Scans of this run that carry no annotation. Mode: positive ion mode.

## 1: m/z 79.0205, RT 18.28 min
- 61.010  7
- 62.988  9
- 63.997  100
- 64.967  8
- 77.037  18
- 79.021  54

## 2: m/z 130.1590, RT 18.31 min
- 88.111  100
- 116.987  7
- 130.159  40

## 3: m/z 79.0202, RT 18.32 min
- 46.994  15
- 61.011  17
- 62.019  7
- 62.990  8
- 63.997  100
- 65.478  9
- 79.021  45

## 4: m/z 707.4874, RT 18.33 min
- 81.021  8
- 90.976  12
- 96.921  8
- 119.085  6
- 158.970  7
- 163.034  9
- 175.033  7
- 176.084  7
- 199.092  10
- 220.936  6
- 242.924  12
- 271.053  8
- 276.920  8
- 278.889  5
- 302.097  5
- 339.299  8
- 398.871  5
- 436.282  7
- 492.901  7
- 565.521  5
- 566.544  4
- 605.856  5
- 673.918  11
- 695.446  5
- 707.489  100

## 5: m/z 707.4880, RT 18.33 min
- 62.980  7
- 70.065  7
- 164.924  8
- 171.104  6
- 173.080  5
- 196.120  4
- 242.851  5
- 250.916  6
- 277.103  7
- 281.088  4
- 299.016  4
- 310.924  4
- 311.256  8
- 317.859  7
- 376.334  4
- 386.805  6
- 394.921  7
- 399.177  10
- 444.803  4
- 448.804  4
- 456.256  4
- 485.113  4
- 505.828  7
- 565.503  5
- 565.528  7
- 570.722  8
- 651.643  4
- 707.486  100

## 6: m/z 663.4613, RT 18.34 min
- 80.947  9
- 90.977  7
- 133.990  6
- 136.063  3
- 158.960  4
- 200.958  7
- 228.955  6
- 256.967  3
- 282.956  4
- 335.140  4
- 376.834  3
- 380.334  5
- 488.221  3
- 493.393  4
- 521.426  10
- 524.808  3
- 565.136  4
- 663.466  100

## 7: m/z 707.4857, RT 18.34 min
- 81.068  11
- 85.100  9
- 123.079  11
- 181.952  9
- 182.976  10
- 210.109  6
- 226.950  11
- 232.901  5
- 294.279  4
- 318.746  3
- 320.949  5
- 326.839  9
- 327.289  7
- 363.290  6
- 381.193  4
- 417.158  3
- 437.203  7
- 438.131  4
- 565.514  12
- 566.533  5
- 623.159  5
- 637.306  7
- 661.258  5
- 684.070  8
- 705.800  9
- 707.486  100

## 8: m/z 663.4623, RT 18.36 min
- 62.980  5
- 82.945  4
- 112.050  5
- 136.064  4
- 146.967  7
- 158.962  4
- 221.134  6
- 226.950  12
- 298.258  5
- 380.254  3
- 410.831  4
- 529.246  4
- 530.856  4
- 628.505  3
- 661.655  3
- 663.463  100

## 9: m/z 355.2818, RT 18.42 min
- 55.053  4
- 61.010  48
- 75.025  7
- 77.004  5
- 85.047  10
- 90.976  8
- 97.051  5
- 97.104  6
- 99.061  14
- 100.060  6
- 101.043  5
- 101.069  6
- 102.047  6
- 108.043  7
- 111.119  7
- 113.077  5
- 114.079  5
- 115.056  5
- 116.059  4
- 116.907  5
- 117.074  5
- 127.095  5
- 135.118  6
- 137.134  5
- 220.954  3
- 226.953  4
- 267.255  4
- 355.281  100

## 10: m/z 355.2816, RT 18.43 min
- 57.071  4
- 59.030  9
- 61.010  28
- 63.007  5
- 63.015  4
- 75.025  11
- 76.027  5
- 79.019  5
- 80.948  3
- 82.943  4
- 93.035  5
- 97.101  4
- 99.064  9
- 101.041  5
- 103.057  5
- 111.066  4
- 113.065  4
- 113.079  9
- 114.077  3
- 117.071  15
- 123.067  5
- 127.093  5
- 128.097  3
- 129.074  5
- 184.114  5
- 210.089  4
- 295.279  6
- 355.282  100

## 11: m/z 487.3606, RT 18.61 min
- 80.948  9
- 90.063  7
- 90.979  17
- 149.018  5
- 156.956  9
- 159.041  4
- 165.112  4
- 194.117  6
- 195.119  6
- 210.114  4
- 216.925  10
- 217.129  6
- 224.946  5
- 226.953  4
- 268.204  3
- 277.176  5
- 284.907  4
- 305.156  8
- 363.115  7
- 363.178  4
- 400.256  4
- 487.359  100

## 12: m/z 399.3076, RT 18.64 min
- 84.080  6
- 93.030  3
- 93.071  5
- 94.026  8
- 109.049  4
- 133.068  2
- 133.099  5
- 150.091  3
- 160.035  5
- 165.116  8
- 169.046  6
- 195.042  4
- 195.999  4
- 399.308  100

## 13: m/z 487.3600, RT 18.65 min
- 73.064  8
- 81.019  9
- 121.102  5
- 142.940  7
- 149.021  6
- 156.953  6
- 158.965  21
- 162.051  6
- 170.142  5
- 184.987  7
- 194.118  3
- 224.943  5
- 229.159  6
- 376.946  4
- 470.223  6
- 487.360  100

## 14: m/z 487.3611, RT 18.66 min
- 69.069  8
- 79.053  7
- 80.947  11
- 90.975  18
- 92.057  5
- 156.953  21
- 158.970  9
- 162.939  8
- 166.015  7
- 177.001  8
- 203.084  9
- 216.024  8
- 216.925  5
- 216.935  5
- 226.949  5
- 242.861  3
- 274.162  5
- 290.928  6
- 322.982  3
- 454.305  6
- 485.457  6
- 487.360  100

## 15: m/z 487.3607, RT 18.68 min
- 98.985  5
- 115.053  4
- 122.061  6
- 142.124  4
- 144.937  6
- 156.953  5
- 158.950  6
- 194.111  7
- 210.109  3
- 216.924  11
- 226.949  5
- 227.960  4
- 247.187  4
- 311.192  3
- 487.359  100

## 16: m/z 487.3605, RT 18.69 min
- 80.947  14
- 87.045  7
- 90.977  11
- 136.062  7
- 156.953  9
- 158.962  5
- 162.049  6
- 208.110  7
- 216.924  10
- 219.932  5
- 224.941  8
- 226.953  6
- 246.875  5
- 314.188  5
- 453.294  5
- 453.798  11
- 462.064  5
- 487.358  100

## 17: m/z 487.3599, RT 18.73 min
- 80.949  8
- 81.018  5
- 85.028  6
- 94.029  6
- 118.092  3
- 155.012  5
- 156.961  4
- 157.085  5
- 158.965  10
- 174.126  3
- 195.115  5
- 216.921  4
- 226.953  3
- 231.080  7
- 271.097  6
- 282.000  5
- 282.879  5
- 313.271  5
- 314.281  3
- 409.222  4
- 432.739  9
- 487.359  100

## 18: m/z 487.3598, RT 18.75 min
- 80.949  6
- 90.975  14
- 155.014  8
- 165.106  9
- 184.111  7
- 194.115  5
- 216.919  24
- 235.097  8
- 311.150  6
- 313.267  5
- 314.273  7
- 346.251  7
- 485.371  5
- 487.362  100

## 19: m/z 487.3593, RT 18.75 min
- 80.950  8
- 81.069  14
- 90.976  36
- 98.987  20
- 111.043  7
- 133.099  12
- 150.087  19
- 156.956  13
- 158.964  7
- 194.111  8
- 212.060  9
- 214.948  9
- 216.918  8
- 217.136  11
- 222.971  7
- 224.938  15
- 226.154  15
- 226.952  17
- 283.848  10
- 313.277  10
- 314.277  21
- 354.789  11
- 445.123  14
- 471.297  7
- 487.360  100

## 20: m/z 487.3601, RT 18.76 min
- 80.947  8
- 81.017  7
- 90.978  18
- 98.984  33
- 155.093  12
- 156.953  18
- 165.112  20
- 166.086  12
- 194.114  6
- 227.106  8
- 230.052  12
- 249.154  5
- 313.276  6
- 314.281  18
- 351.250  8
- 487.362  100

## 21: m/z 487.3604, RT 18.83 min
- 80.949  5
- 81.068  8
- 83.084  5
- 86.102  6
- 90.977  7
- 97.102  12
- 98.987  5
- 148.934  5
- 155.009  18
- 165.112  6
- 166.054  4
- 174.024  6
- 185.166  6
- 197.112  5
- 215.109  4
- 216.922  4
- 224.941  6
- 230.053  6
- 260.195  5
- 276.008  8
- 313.269  15
- 314.275  18
- 317.279  6
- 340.155  4
- 362.847  6
- 466.286  4
- 470.389  7
- 487.359  100

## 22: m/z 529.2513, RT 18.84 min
- 57.032  10
- 80.947  10
- 124.937  17
- 162.131  10
- 177.114  8
- 198.974  100
- 256.962  7
- 339.289  14
- 340.310  7
- 358.251  6
- 372.249  8
- 437.200  33
- 438.205  7
- 438.218  8
- 527.391  7
- 529.250  42

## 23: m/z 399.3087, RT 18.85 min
- 81.016  14
- 94.026  7
- 102.126  9
- 108.083  8
- 129.988  5
- 152.064  7
- 154.054  5
- 175.087  9
- 211.064  6
- 216.920  6
- 311.294  4
- 312.193  4
- 331.190  7
- 399.307  100

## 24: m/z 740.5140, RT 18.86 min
- 55.053  16
- 57.069  13
- 69.070  20
- 71.084  14
- 80.946  8
- 85.103  8
- 97.102  13
- 120.967  57
- 128.952  7
- 145.997  18
- 164.010  100
- 195.002  14
- 232.089  13
- 267.268  9
- 339.285  12
- 375.301  15
- 406.830  8
- 513.311  9
- 538.782  8
- 549.487  15
- 577.524  12
- 579.525  9
- 599.505  33
- 600.499  12
- 603.528  10
- 620.517  9
- 697.468  45
- 740.511  78

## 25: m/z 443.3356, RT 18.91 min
- 71.083  8
- 80.947  7
- 129.053  9
- 153.126  7
- 170.967  5
- 184.989  9
- 240.902  5
- 244.131  7
- 273.142  8
- 279.231  4
- 311.089  9
- 416.137  11
- 432.745  12
- 443.333  100

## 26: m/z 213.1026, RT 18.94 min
- 93.057  19
- 118.062  9
- 140.047  13
- 144.080  38
- 156.953  14
- 169.076  85
- 170.085  35
- 171.085  9
- 198.079  24
- 199.070  5
- 213.101  100

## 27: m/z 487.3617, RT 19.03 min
- 80.947  8
- 81.022  18
- 90.976  60
- 94.026  23
- 123.067  12
- 124.076  12
- 156.967  6
- 200.959  15
- 216.926  8
- 217.005  19
- 224.143  16
- 240.243  11
- 285.157  12
- 374.975  5
- 453.243  10
- 487.359  100

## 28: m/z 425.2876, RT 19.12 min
- 70.063  13
- 89.059  13
- 156.953  9
- 169.133  10
- 214.161  7
- 220.936  9
- 384.243  8
- 388.704  14
- 425.289  100

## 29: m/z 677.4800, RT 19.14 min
- 90.978  8
- 135.004  5
- 156.957  5
- 162.052  3
- 162.945  6
- 175.036  5
- 194.119  5
- 226.953  14
- 244.888  5
- 252.971  5
- 264.845  5
- 266.872  2
- 276.935  7
- 288.927  4
- 316.874  4
- 349.208  4
- 349.268  5
- 407.992  4
- 464.780  3
- 466.861  3
- 516.781  6
- 665.110  2
- 677.478  100

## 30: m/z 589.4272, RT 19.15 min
- 82.071  4
- 82.945  13
- 90.979  4
- 97.100  5
- 157.007  3
- 177.113  3
- 184.111  4
- 216.910  5
- 260.164  2
- 322.231  5
- 333.285  2
- 380.181  5
- 478.448  3
- 486.266  3
- 589.428  100

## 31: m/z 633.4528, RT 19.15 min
- 90.976  19
- 95.087  6
- 142.938  4
- 145.101  7
- 156.959  8
- 158.966  8
- 164.107  5
- 164.921  5
- 222.908  6
- 224.937  6
- 226.953  29
- 257.175  4
- 279.118  3
- 294.971  7
- 296.143  7
- 304.938  3
- 324.830  7
- 352.244  4
- 361.817  5
- 397.241  4
- 400.805  7
- 455.514  4
- 493.389  20
- 495.401  8
- 591.064  3
- 604.491  4
- 604.811  5
- 633.451  100

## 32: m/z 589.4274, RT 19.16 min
- 80.949  6
- 114.897  6
- 121.967  6
- 132.985  8
- 194.115  5
- 216.920  6
- 231.854  7
- 275.160  5
- 336.131  4
- 412.007  6
- 435.233  4
- 520.302  2
- 589.428  100

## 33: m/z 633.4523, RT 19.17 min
- 59.049  8
- 67.052  6
- 87.046  8
- 90.976  9
- 133.090  5
- 155.106  3
- 158.965  7
- 181.161  4
- 219.212  5
- 224.948  6
- 226.953  61
- 227.956  3
- 229.094  7
- 280.891  5
- 292.925  3
- 304.893  5
- 324.158  5
- 354.126  5
- 462.277  4
- 493.387  17
- 494.381  3
- 495.405  6
- 566.142  3
- 591.880  3
- 631.591  4
- 633.453  100

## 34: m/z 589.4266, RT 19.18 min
- 87.044  3
- 101.058  3
- 191.073  4
- 308.243  4
- 318.909  2
- 318.948  3
- 457.280  2
- 504.334  3
- 530.260  3
- 531.346  2
- 543.394  4
- 589.427  100

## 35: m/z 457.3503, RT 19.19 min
- 70.064  4
- 95.088  2
- 120.988  4
- 162.091  2
- 196.117  2
- 225.138  2
- 252.966  2
- 278.190  2
- 294.139  3
- 320.991  3
- 457.350  100

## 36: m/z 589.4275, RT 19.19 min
- 59.049  7
- 80.946  5
- 90.977  10
- 132.987  5
- 142.938  6
- 175.061  4
- 175.119  7
- 216.920  5
- 221.010  5
- 222.127  6
- 226.951  6
- 242.183  4
- 254.193  8
- 263.075  4
- 272.978  3
- 297.240  5
- 308.909  2
- 356.201  7
- 369.007  3
- 381.312  3
- 393.210  4
- 492.825  6
- 560.507  4
- 587.367  2
- 587.533  3
- 589.429  100

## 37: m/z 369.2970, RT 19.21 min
- 57.033  7
- 81.066  5
- 96.921  4
- 158.966  4
- 185.129  10
- 210.107  5
- 248.137  3
- 277.192  2
- 345.225  5
- 369.298  100

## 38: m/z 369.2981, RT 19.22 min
- 90.976  7
- 96.991  6
- 106.951  20
- 116.061  9
- 158.091  10
- 201.096  8
- 223.093  10
- 235.130  9
- 247.241  7
- 325.149  7
- 369.299  100

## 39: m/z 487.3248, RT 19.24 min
- 80.947  11
- 82.014  6
- 90.977  11
- 123.070  17
- 133.084  10
- 147.042  9
- 147.102  20
- 150.013  11
- 171.014  17
- 174.129  8
- 210.109  8
- 216.908  11
- 216.927  8
- 224.941  8
- 226.951  19
- 240.105  10
- 295.019  8
- 296.199  11
- 358.352  10
- 487.325  100

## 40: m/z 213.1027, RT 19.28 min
- 76.020  9
- 80.949  12
- 85.040  10
- 93.056  11
- 111.037  20
- 115.053  11
- 128.047  12
- 143.058  5
- 144.067  19
- 145.014  9
- 155.060  12
- 169.075  49
- 169.885  6
- 170.085  27
- 171.088  11
- 176.124  12
- 182.086  12
- 196.113  13
- 198.078  78
- 199.084  15
- 213.100  100

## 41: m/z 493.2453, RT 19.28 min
- 158.962  6
- 162.051  7
- 173.119  4
- 236.148  6
- 238.165  10
- 239.152  9
- 280.089  4
- 290.867  4
- 301.882  4
- 310.840  4
- 464.146  4
- 471.803  6
- 491.352  4
- 493.243  100

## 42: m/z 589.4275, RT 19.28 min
- 59.047  4
- 90.976  5
- 120.988  4
- 135.002  7
- 192.037  4
- 195.081  3
- 200.956  3
- 220.947  4
- 242.927  5
- 249.013  2
- 259.948  3
- 319.225  4
- 329.168  3
- 468.818  2
- 499.521  3
- 542.867  4
- 582.820  2
- 589.428  100

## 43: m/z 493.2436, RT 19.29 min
- 80.947  6
- 99.119  11
- 135.081  11
- 174.129  10
- 219.883  7
- 220.936  6
- 229.157  6
- 252.970  4
- 270.220  4
- 289.171  5
- 299.155  8
- 356.961  4
- 393.338  9
- 413.323  5
- 414.329  5
- 491.437  9
- 493.245  100

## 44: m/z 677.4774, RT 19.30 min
- 64.976  11
- 158.966  7
- 176.992  7
- 210.048  8
- 220.931  6
- 226.953  10
- 232.168  9
- 242.940  13
- 256.080  11
- 275.152  5
- 311.129  9
- 344.850  6
- 345.161  5
- 353.274  12
- 370.842  8
- 421.911  10
- 477.287  9
- 526.768  6
- 660.484  5
- 677.479  100

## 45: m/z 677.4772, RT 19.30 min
- 73.028  8
- 79.026  5
- 88.077  8
- 89.061  7
- 90.975  13
- 100.110  7
- 106.952  9
- 137.007  6
- 141.162  7
- 158.963  7
- 164.106  6
- 165.112  10
- 194.115  9
- 213.125  7
- 229.161  7
- 234.895  6
- 270.978  8
- 275.163  9
- 290.917  7
- 320.957  5
- 346.239  8
- 362.933  7
- 388.942  7
- 577.516  6
- 578.524  7
- 619.437  7
- 666.339  6
- 677.477  100

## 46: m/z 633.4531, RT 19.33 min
- 80.948  5
- 90.977  42
- 91.980  6
- 98.920  5
- 106.951  7
- 156.948  9
- 158.965  23
- 179.178  5
- 194.118  6
- 205.044  8
- 218.920  5
- 224.941  6
- 226.951  52
- 227.951  5
- 285.178  6
- 292.932  5
- 298.256  6
- 307.121  6
- 368.890  6
- 396.365  4
- 430.910  6
- 494.405  8
- 515.115  6
- 561.523  8
- 567.077  5
- 605.135  4
- 611.725  9
- 633.453  100

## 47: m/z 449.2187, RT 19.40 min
- 71.085  1
- 90.980  2
- 107.965  1
- 129.989  2
- 131.941  1
- 149.023  1
- 175.957  1
- 176.066  1
- 247.130  1
- 251.154  1
- 264.914  1
- 281.161  2
- 392.335  1
- 441.237  2
- 449.218  100

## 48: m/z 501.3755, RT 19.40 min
- 90.976  7
- 122.014  6
- 126.973  3
- 149.018  4
- 156.955  3
- 158.962  3
- 164.920  3
- 181.094  4
- 284.883  2
- 306.219  3
- 307.268  3
- 348.850  2
- 501.378  100

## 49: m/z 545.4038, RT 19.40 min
- 80.947  7
- 133.085  8
- 158.960  8
- 166.919  6
- 190.921  6
- 224.942  5
- 226.949  4
- 260.947  2
- 293.210  4
- 315.184  5
- 321.216  4
- 331.127  5
- 361.268  4
- 447.384  5
- 480.798  4
- 545.402  100

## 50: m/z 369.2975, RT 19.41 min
- 50.981  8
- 96.993  21
- 123.117  10
- 175.034  5
- 213.148  8
- 216.919  4
- 224.124  4
- 255.104  8
- 369.298  100

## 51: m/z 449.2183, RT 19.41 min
- 59.049  2
- 80.946  1
- 90.978  1
- 99.114  1
- 107.966  1
- 156.955  1
- 176.940  1
- 177.049  1
- 243.947  1
- 244.919  1
- 268.202  1
- 277.181  1
- 324.263  1
- 381.238  1
- 447.342  1
- 449.217  100

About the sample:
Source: Pseudomonas aeruginosa
MS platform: timsTOF Pro
Preparation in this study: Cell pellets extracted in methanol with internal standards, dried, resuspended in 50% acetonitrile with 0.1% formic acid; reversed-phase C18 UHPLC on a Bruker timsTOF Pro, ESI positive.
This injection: method: reversed-phase C18 LC-MS, ESI positive, timsTOF Pro; medium: LB medium; extract: methanol; material: bacterial cell pellet; time: grown to OD600 about 2; strain: isolate MHH17767
Dataset: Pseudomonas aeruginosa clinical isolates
